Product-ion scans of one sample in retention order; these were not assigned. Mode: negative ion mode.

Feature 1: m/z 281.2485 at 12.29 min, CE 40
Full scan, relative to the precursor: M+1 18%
strong (>30%): 281.2484
weak (<5%): 115.8624 86.0229

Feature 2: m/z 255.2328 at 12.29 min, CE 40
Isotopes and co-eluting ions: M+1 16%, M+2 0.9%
strong (>30%): 255.2327
weak (<5%): 255.2957 255.1499

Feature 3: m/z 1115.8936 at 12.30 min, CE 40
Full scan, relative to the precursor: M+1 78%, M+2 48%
strong (>30%): 1055.8726
medium (5-30%): 1025.8217 983.7459
weak (<5%): 301.7801 801.5706 867.0501 923.7640 482.2322 303.9231 765.8974 581.4985 108.1127

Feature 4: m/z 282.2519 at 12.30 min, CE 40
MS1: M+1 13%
strong (>30%): 282.2518
weak (<5%): 247.9872 96.9586 183.0248

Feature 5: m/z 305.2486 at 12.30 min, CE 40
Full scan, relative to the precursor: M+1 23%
strong (>30%): 305.2488
medium (5-30%): 79.9559 301.7971
weak (<5%): 50.9031 64.0357

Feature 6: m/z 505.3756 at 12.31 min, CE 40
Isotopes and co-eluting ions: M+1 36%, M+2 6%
strong (>30%): 59.0125
medium (5-30%): 445.3546 301.7899
weak (<5%): 331.2695 196.2186 50.9200 218.9565 150.8978 138.0222 129.0560

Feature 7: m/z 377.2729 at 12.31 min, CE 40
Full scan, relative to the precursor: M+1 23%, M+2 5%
strong (>30%): 301.7826 69.9787 108.9207 50.9694

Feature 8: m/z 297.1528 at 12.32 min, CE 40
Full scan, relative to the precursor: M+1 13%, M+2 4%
strong (>30%): 297.1527 183.0110
weak (<5%): 184.0185 216.0087 197.0271 79.9561 279.2336 127.8442 229.1986 90.1217 236.7271 119.0485 127.8763

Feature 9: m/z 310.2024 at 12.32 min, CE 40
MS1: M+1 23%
strong (>30%): 98.0235
medium (5-30%): 96.9591 266.2122 248.2026 301.7827 292.1925
weak (<5%): 109.1476 73.8900 57.0751

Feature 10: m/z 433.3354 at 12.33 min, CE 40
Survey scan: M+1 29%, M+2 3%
strong (>30%): 59.0125
medium (5-30%): 301.7924
weak (<5%): 72.7343 69.7618 377.0131

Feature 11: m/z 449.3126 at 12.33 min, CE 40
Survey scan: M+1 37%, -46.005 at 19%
strong (>30%): 301.7925 216.2570 67.9662 151.1338 208.0260 118.9123

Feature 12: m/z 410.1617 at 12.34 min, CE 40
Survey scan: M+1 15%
strong (>30%): 325.1844
medium (5-30%): 183.0119 61.9874 410.1631 301.7950
weak (<5%): 274.0852 82.0242 295.9402 77.9493

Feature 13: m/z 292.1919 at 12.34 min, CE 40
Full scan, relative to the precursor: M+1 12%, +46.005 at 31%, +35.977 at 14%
strong (>30%): 193.1589 61.9871 248.2034 136.0883 292.1954
medium (5-30%): 235.1217 98.0238 79.9565 207.0120 59.0130 225.9475 86.0267 191.1319 273.7284

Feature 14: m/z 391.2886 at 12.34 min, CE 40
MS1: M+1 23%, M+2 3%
strong (>30%): 59.0125
weak (<5%): 301.7859 331.2677

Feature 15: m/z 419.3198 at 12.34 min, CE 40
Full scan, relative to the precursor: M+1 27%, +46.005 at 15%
strong (>30%): 59.0128 301.7849
medium (5-30%): 242.0558 125.4182 292.4328 87.2216

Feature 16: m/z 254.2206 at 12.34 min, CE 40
strong (>30%): 254.2204
medium (5-30%): 215.9156 224.1687
weak (<5%): 82.8892 249.7484 151.1480 248.8741

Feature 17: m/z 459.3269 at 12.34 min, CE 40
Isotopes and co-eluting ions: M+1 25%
strong (>30%): 459.3272
medium (5-30%): 301.7940 348.8524 116.8489 249.2775

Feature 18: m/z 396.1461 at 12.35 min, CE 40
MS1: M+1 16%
strong (>30%): 311.1687
medium (5-30%): 183.0112 61.9872 396.1474 301.7955
weak (<5%): 68.9317 217.9420 365.4348 358.2174 83.9564 172.8779

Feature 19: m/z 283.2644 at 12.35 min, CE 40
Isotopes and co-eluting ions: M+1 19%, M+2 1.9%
strong (>30%): 283.2640
weak (<5%): 70.8143

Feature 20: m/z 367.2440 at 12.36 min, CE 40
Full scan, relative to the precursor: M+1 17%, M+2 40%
strong (>30%): 96.9591 301.7831 196.2091 73.9150 85.8898

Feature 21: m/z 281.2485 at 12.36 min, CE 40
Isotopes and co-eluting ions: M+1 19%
strong (>30%): 281.2484

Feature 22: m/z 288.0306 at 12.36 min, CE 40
strong (>30%): 59.0125
medium (5-30%): 203.9720 227.9726 158.9379
weak (<5%): 115.9191 116.9272 99.9248 288.0301 260.9692

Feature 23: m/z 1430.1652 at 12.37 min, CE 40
strong (>30%): 1239.0419 984.7415 1317.0267
medium (5-30%): 1299.0089 983.7523 1413.0885 301.8033 534.2262 1238.0242 549.9150 301.7669

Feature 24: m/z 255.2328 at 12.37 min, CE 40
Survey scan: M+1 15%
strong (>30%): 255.2327
weak (<5%): 255.3077 255.2989

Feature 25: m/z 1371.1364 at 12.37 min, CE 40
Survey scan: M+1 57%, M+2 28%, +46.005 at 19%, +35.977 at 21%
strong (>30%): 1239.0396 984.7444 983.7391
medium (5-30%): 1238.0424 1353.1293 301.8041 131.0888 1371.1368
weak (<5%): 984.5154 301.7625 757.4789 772.4946 519.1998 1036.1244 603.2889 323.2705 145.0388 232.7528 372.8975 984.9249

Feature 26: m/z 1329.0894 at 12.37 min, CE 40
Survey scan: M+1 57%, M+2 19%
strong (>30%): 1239.0388 984.7457 983.7386
medium (5-30%): 1311.0887 1238.0499
weak (<5%): 758.4689 301.7950 772.4883 1012.1279 1053.6578

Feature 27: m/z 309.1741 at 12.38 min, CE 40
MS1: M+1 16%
strong (>30%): 309.1754 96.9588
medium (5-30%): 79.9564
weak (<5%): 209.1543 301.8062 134.8243 69.0162 79.0443 75.8790

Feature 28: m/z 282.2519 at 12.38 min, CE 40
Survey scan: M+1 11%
strong (>30%): 282.2518
weak (<5%): 180.8832 114.8518

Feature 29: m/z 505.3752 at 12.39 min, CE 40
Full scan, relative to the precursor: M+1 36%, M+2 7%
strong (>30%): 59.0124
weak (<5%): 445.3590 301.7983 70.4153 112.7100 80.4989 78.8013 117.5023 69.1531 60.6277

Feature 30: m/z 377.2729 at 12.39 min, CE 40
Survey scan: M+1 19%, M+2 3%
strong (>30%): 301.8005 79.9562 286.8245 173.9076 93.0832

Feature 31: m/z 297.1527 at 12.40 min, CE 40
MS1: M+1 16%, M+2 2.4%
strong (>30%): 297.1530 183.0113
weak (<5%): 184.0187 216.0092 197.0267 79.9562 170.0025 279.2366 198.0372 113.9808 102.0707 140.9495 281.8924 63.0311

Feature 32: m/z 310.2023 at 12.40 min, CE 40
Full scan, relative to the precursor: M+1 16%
strong (>30%): 98.0235
medium (5-30%): 266.2127 96.9590 248.1995 301.7799 176.0738
weak (<5%): 194.2154 53.0681 127.0159

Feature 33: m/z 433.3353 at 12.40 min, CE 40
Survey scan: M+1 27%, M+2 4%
strong (>30%): 59.0125
weak (<5%): 301.7843 413.0417 152.0694 243.1022 334.0202

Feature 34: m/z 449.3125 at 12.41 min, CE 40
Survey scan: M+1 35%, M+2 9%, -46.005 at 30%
strong (>30%): 301.7725 374.3654 430.4912 198.2553 125.8897 65.9429 166.9807

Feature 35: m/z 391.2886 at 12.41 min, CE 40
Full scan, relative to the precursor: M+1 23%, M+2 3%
strong (>30%): 59.0125
weak (<5%): 331.2668

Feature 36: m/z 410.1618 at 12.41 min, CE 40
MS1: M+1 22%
strong (>30%): 325.1845
medium (5-30%): 183.0117 61.9873 410.1620 301.7884
weak (<5%): 184.0196 71.9408

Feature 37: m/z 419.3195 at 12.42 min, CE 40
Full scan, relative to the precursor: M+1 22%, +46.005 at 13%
strong (>30%): 59.0127 301.7952 54.7379

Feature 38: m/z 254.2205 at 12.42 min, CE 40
strong (>30%): 254.2207
medium (5-30%): 63.1478
weak (<5%): 170.0417 86.0292 242.5164 88.4114 145.2849 128.6199 76.3192

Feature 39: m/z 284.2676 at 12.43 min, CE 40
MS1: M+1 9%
strong (>30%): 284.2676
weak (<5%): 129.0297 99.9346 56.0848

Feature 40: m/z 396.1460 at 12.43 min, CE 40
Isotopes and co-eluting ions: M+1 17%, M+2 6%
strong (>30%): 311.1686
medium (5-30%): 183.0108 61.9873 396.1461
weak (<5%): 301.7950 105.8914

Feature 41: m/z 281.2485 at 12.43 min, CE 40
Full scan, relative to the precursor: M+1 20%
strong (>30%): 281.2485

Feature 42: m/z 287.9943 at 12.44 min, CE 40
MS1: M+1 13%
strong (>30%): 59.0126
medium (5-30%): 203.9722 227.9725
weak (<5%): 158.9384 287.9949 116.9274 115.9199 229.9892 99.9245

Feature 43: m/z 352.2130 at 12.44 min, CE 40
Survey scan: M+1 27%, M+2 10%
strong (>30%): 266.2131 221.1538 59.0127 98.0236 301.7882 193.1597 235.1217 99.0802

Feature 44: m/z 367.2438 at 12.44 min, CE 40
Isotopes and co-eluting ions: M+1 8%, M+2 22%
strong (>30%): 301.7914 147.9243 139.0289 262.7710 136.0130 263.1337 96.9589 187.1653

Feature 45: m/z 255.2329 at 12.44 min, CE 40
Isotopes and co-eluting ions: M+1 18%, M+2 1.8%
strong (>30%): 255.2328
weak (<5%): 255.1705

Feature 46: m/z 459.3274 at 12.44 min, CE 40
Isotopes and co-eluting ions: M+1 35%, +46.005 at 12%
strong (>30%): 459.3263
medium (5-30%): 301.8073
weak (<5%): 161.8033 283.8132

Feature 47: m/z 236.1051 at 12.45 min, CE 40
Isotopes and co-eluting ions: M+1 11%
strong (>30%): 236.1049 177.0910 192.1155
medium (5-30%): 79.9566 59.0128 166.1675 55.9553 165.0926

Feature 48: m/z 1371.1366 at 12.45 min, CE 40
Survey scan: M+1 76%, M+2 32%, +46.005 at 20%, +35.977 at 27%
strong (>30%): 1239.0403 984.7445
medium (5-30%): 983.7393 1353.1210 1238.0330 131.0887 1371.1343
weak (<5%): 758.4779 772.4985 519.2045 771.4978 544.4376 98.0865

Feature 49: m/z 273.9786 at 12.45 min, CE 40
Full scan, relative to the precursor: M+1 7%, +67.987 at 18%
strong (>30%): 59.0125 217.1110
medium (5-30%): 203.9735 158.9381 229.9882 260.9710 116.9269 112.0788 172.0323

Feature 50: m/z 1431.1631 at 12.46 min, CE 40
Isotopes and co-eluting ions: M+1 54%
strong (>30%): 1239.0320 984.7452 1317.0156 983.7437
medium (5-30%): 1413.1041 1298.9927 535.8429 131.0900 194.8211 493.0777 158.8783

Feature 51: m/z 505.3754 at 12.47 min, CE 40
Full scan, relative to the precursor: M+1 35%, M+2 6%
strong (>30%): 59.0125
medium (5-30%): 445.3540
weak (<5%): 301.8060 325.1851 301.7730 313.3260 361.8149 119.9019

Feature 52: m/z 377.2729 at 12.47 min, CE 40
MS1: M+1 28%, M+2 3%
strong (>30%): 301.8108 301.7762 64.9093 79.0621 369.3508 330.0220 217.8755 230.7420 231.2120 70.0346 334.8408 110.9878 362.2289 261.8422 124.0877 50.0644 184.9368 79.9559 326.1309 324.9193 129.1283 313.8203

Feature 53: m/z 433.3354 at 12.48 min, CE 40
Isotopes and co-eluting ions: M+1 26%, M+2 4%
strong (>30%): 59.0126
weak (<5%): 301.7873 122.9841 63.0775 180.9581 78.9128

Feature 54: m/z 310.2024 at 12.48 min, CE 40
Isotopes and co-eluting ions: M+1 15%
strong (>30%): 98.0234
medium (5-30%): 96.9590 266.2127 248.2019 301.8049 191.1303

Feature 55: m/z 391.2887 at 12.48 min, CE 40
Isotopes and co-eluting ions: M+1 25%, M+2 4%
strong (>30%): 59.0125
weak (<5%): 331.2670 301.8021 167.9879

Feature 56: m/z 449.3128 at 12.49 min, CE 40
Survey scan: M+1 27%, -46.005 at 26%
strong (>30%): 301.8071 215.5592 260.3733 183.7531 83.9584 52.1810 70.6362 118.4008 117.0347 265.5555 139.6694 59.3766

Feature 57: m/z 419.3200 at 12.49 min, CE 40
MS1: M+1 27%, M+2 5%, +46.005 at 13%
strong (>30%): 59.0126 301.7811 61.9873
medium (5-30%): 355.0695 69.9751 65.0357

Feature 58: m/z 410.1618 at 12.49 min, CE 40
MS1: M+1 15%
strong (>30%): 325.1841
medium (5-30%): 183.0113 61.9871 410.1628
weak (<5%): 301.7986 347.9446 157.2028

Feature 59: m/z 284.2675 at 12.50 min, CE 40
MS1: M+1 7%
strong (>30%): 284.2674
weak (<5%): 164.8844 71.0651

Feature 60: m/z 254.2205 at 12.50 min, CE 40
strong (>30%): 254.2210
medium (5-30%): 190.2253 205.9772 244.2112
weak (<5%): 81.9854

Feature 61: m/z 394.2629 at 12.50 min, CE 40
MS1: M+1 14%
strong (>30%): 61.9870 309.1738 96.9590 59.0126 301.7848 312.1722
medium (5-30%): 260.1906 292.3343 102.1169

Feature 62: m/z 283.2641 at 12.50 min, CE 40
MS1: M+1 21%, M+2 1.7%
strong (>30%): 283.2640
weak (<5%): 283.1876

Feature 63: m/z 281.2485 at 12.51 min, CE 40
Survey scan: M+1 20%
strong (>30%): 281.2484
weak (<5%): 281.1548

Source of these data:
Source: Homo sapiens; Rickettsia parkeri
Acquired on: Thermo Q Exactive HF hybrid Orbitrap
Run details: material: A549 cells; strain: A549; time: 4 days; treatment: Rickettsia parkeri infection
Title: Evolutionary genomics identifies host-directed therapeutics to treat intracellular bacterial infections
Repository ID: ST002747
